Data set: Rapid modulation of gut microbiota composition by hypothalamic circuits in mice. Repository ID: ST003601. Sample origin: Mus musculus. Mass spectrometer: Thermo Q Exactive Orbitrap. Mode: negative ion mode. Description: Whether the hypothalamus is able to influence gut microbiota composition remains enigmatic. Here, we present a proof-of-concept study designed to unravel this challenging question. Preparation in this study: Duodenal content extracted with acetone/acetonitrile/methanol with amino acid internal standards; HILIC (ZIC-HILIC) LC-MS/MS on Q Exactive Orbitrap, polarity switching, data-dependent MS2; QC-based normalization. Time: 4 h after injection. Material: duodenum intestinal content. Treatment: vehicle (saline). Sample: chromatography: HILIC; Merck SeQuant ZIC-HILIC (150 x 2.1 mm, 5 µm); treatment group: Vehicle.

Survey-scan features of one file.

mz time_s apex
80.975 966 2.2e6
154.063 969 1.9e7
61.988 969 6.0e6
163.075 969 5.1e6
217.058 969 2.2e6
309.132 969 9.8e5
61.988 979 6.0e6
91.002 979 1.8e6
146.967 982 3.7e6
80.975 988 1.1e6
173.105 991 1.2e7
219.110 991 9.5e5
89.025 998 6.0e6
225.062 1001 4.1e6
179.057 1001 2.6e6
91.001 1001 1.6e6
80.975 1001 1.5e6
61.988 1004 6.2e6
101.025 1004 1.1e6
160.843 1004 1.1e6
187.862 1004 1.0e6
91.004 1027 2.3e8
93.009 1053 2.4e6
128.037 1053 2.2e6
80.975 1053 1.5e6
61.988 1056 5.9e6
91.004 1069 2.4e8
91.002 1072 1.5e6
80.975 1088 1.3e6
61.988 1107 6.2e6
89.025 1114 5.8e6
92.008 1124 5.7e6
80.975 1124 2.1e6
61.988 1130 6.0e6
160.843 1130 5.3e6
91.001 1133 1.7e6
92.008 1140 5.4e6
160.843 1143 5.1e6
61.988 1149 5.3e6
91.001 1149 1.8e6
